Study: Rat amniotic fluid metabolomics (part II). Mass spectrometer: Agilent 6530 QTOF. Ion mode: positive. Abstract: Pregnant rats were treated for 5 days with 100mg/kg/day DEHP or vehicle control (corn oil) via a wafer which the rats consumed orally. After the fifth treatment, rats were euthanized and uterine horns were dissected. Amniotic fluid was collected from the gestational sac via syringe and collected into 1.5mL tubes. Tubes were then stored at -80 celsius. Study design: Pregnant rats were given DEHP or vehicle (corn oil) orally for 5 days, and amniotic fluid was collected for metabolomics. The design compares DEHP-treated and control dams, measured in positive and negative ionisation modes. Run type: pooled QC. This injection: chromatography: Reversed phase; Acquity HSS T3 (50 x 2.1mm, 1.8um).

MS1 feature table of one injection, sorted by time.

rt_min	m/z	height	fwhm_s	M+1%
13.14	464.192	2.4e4	5	25
13.15	723.861	5.4e3	5	-
13.16	723.613	5.7e3	5	58
13.21	177.126	5.0e3	5	-
13.21	593.333	4.7e3	6	43
13.23	609.328	5.5e3	6	46
13.23	609.078	4.4e3	6	84
13.23	646.572	5.4e3	5	45
13.29	258.111	4.7e3	4	-
13.45	361.203	5.9e3	5	24
13.47	882.464	5.8e3	6	150
13.53	347.162	1.2e4	5	22
13.53	236.072	6.6e3	5	-
13.55	367.208	4.2e3	9	25
13.56	483.246	1.7e4	5	7
13.56	482.995	1.6e4	5	58
13.56	643.658	7.8e3	5	101
13.56	367.211	4.2e3	10	26
13.56	483.746	4.1e3	5	30
13.57	946.011	8.3e3	5	105
13.66	858.391	8.3e3	5	144
13.66	863.711	5.0e3	5	133
13.67	851.063	1.4e4	4	138
13.67	648.284	1.1e4	4	45
13.67	648.035	6.5e3	5	128
13.68	464.218	6.8e3	5	34
13.73	728.869	5.7e3	6	55
13.73	728.619	4.1e3	6	135
13.73	583.297	4.1e3	6	-
13.74	889.413	4.0e3	8	26
13.75	225.112	1.1e4	5	14
13.76	889.812	4.4e3	8	-
13.78	889.615	4.6e3	9	-
13.88	385.200	3.0e4	6	25
13.88	367.210	1.1e4	5	21
13.93	678.357	5.8e3	5	44
13.93	678.106	4.0e3	5	117
13.97	347.161	1.8e4	5	22
13.97	369.144	4.1e3	7	27
14.02	671.675	6.2e3	6	120
